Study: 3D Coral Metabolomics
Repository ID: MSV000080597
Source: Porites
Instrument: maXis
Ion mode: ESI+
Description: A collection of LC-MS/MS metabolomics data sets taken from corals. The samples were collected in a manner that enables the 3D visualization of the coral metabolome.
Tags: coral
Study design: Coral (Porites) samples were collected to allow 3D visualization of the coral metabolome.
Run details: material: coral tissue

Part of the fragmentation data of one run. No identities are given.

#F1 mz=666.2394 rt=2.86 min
152.0734:100 / 153.0738:37
135.0447:26 / 637.1974:21
337.1143:18 / 110.0717:17
112.0912:15 / 369.2607:15
383.9769:15 / 221.0528:14

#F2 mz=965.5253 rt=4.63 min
406.2091:100 / 965.5240:63
447.2382:45 / 407.2142:42
389.1830:22 / 224.0957:18
309.1587:16 / 948.4800:16
146.0936:15 / 507.3470:15

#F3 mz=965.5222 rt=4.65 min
406.2087:100 / 965.5242:85
407.2136:31 / 389.1872:28
532.3246:19 / 657.3693:18
300.1718:16 / 448.2498:14
519.2963:14 / 146.0874:14

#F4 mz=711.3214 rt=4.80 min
711.3181:100 / 159.1175:19
349.2376:16 / 231.1097:15
338.1041:14 / 576.1191:13
145.0454:12 / 356.1963:12
445.2392:12 / 350.2413:12

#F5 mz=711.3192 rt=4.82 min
711.3189:100 / 86.0950:32
349.2333:22 / 187.1107:21
222.0973:20 / 521.1851:20
135.0793:19 / 149.0976:19
363.2084:18 / 127.1210:17

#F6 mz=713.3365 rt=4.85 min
711.3186:100 / 713.3286:19
711.4021:7 / 549.2706:6
521.1779:5 / 337.1026:5

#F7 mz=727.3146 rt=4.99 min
725.3333:100 / 377.2317:61
520.1765:54 / 363.0910:37
727.3185:35 / 552.1663:26
493.1499:25 / 123.0438:22
301.2163:21 / 239.1777:21

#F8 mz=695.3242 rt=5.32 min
695.3274:100 / 104.1067:19
533.2724:17 / 584.1432:13
109.0998:12 / 186.9693:11
225.0844:11 / 353.1974:11
199.1480:11 / 197.1362:11

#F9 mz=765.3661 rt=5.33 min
765.3681:100 / 185.1311:14
401.2656:12 / 421.8112:10
421.2255:10 / 695.3115:10
604.7011:9 / 261.1422:9
318.1026:9 / 151.1141:9

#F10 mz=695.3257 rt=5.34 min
695.3253:100 / 337.1092:22
307.2000:14 / 345.1817:13
335.1330:12 / 104.1090:12
381.2319:12 / 267.1778:12
295.1440:12 / 239.0857:12

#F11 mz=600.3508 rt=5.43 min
541.2776:100 / 542.2792:43
479.2352:20 / 184.0717:10
543.2903:10 / 378.2296:9
423.2498:9 / 497.2381:9
351.1429:9 / 392.2473:8

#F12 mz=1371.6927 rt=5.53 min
697.3415:100 / 698.3423:50
351.2549:23 / 259.2062:15
698.4108:15 / 697.4930:12
1003.5063:12 / 425.1775:12
513.2958:11 / 670.2759:11

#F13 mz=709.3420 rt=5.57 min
709.3401:100 / 341.1785:16
547.2927:15 / 287.0044:14
357.6575:14 / 707.3140:13
350.2191:13 / 658.3395:12
223.0434:12 / 352.1898:12

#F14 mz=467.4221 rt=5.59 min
367.4060:100 / 368.4058:39
467.4218:16 / 350.3763:10
83.0967:5 / 163.1064:5
287.1329:5 / 399.1595:5
433.3951:5 / 100.0396:5

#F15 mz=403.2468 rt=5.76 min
403.2494:100 / 105.0724:21
373.2364:16 / 355.2478:16
345.1523:16 / 261.1654:14
166.0723:14 / 103.0487:13
191.1100:13 / 149.0103:13

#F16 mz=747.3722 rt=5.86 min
747.3687:100 / 665.3640:64
419.2747:63 / 687.3519:31
666.3684:30 / 688.3496:28
263.1252:18 / 111.0749:17
420.2802:17 / 243.1723:16

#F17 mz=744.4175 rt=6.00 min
383.2167:100 / 389.2646:40
419.2764:36 / 406.1493:28
137.1317:26 / 405.2437:25
345.2001:24 / 405.2006:24
146.1127:22 / 420.2830:22

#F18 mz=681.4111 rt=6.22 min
363.1913:100 / 364.1966:18
363.2487:15 / 361.2329:11
181.1294:9 / 360.2262:7
235.0935:6 / 362.2390:6
341.2076:6 / 359.2236:6

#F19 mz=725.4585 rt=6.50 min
377.2305:100 / 371.2190:91
373.2350:29 / 372.2173:28
323.2198:28 / 421.2350:25
378.2318:25 / 305.2139:24
327.1916:20 / 389.2024:18

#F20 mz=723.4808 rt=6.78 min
373.2360:100 / 397.2371:23
374.2387:17 / 375.2375:8
413.2613:8 / 363.2042:7
337.1015:7 / 187.1518:6
322.2503:6 / 399.2482:6

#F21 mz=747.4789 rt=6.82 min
397.2358:100 / 373.2354:47
398.2385:29 / 399.2472:13
374.2365:12 / 413.2701:7
395.2305:4 / 375.2537:4

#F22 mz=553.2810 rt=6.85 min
553.2812:100 / 525.2823:17
465.2184:16 / 159.1176:13
288.0298:13 / 257.1431:13
551.2562:12 / 509.2555:11
510.2597:11 / 366.3065:11

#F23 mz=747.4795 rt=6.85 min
397.2356:100 / 373.2344:95
398.2328:43 / 374.2365:34
399.2532:21 / 400.2542:21
401.2304:18 / 661.0813:17
153.0656:16 / 297.9992:16

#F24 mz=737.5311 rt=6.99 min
371.2567:100 / 389.2657:78
372.2581:30 / 390.2686:23
393.2371:11 / 387.2221:10
388.2251:6 / 373.2560:5
394.2344:5 / 369.2078:5

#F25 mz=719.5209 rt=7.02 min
371.2552:100 / 372.2564:59
355.2255:37 / 373.2341:37
413.2647:32 / 414.2659:28
399.2504:25 / 375.2458:23
294.3178:21 / 353.2458:21

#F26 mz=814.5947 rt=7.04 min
466.3298:100 / 467.3338:41
349.2736:35 / 448.3240:23
294.3174:21 / 468.3306:17
350.2781:15 / 445.2723:13
488.3100:11 / 423.2845:10

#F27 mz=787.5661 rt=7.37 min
532.3738:100 / 533.3770:54
104.1095:36 / 413.2610:31
784.5562:26 / 219.1007:21
397.2316:17 / 417.2878:17
149.1001:15 / 532.4283:14

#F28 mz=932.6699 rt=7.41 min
532.3752:100 / 533.3777:30
104.1072:15 / 534.3787:10
532.4875:10 / 473.3003:9
474.3027:7 / 532.4436:5
631.3156:5 / 116.1063:5

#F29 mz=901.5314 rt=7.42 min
518.4957:100 / 519.4937:56
532.3694:47 / 500.4808:41
520.5070:28 / 533.3696:23
104.1068:23 / 384.0489:19
262.2559:18 / 501.4865:16

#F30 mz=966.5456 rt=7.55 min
337.1035:100 / 653.3406:86
553.3306:74 / 554.3301:47
654.3453:37 / 570.2800:29
614.3544:18 / 655.3494:17
656.3830:16 / 613.3537:16
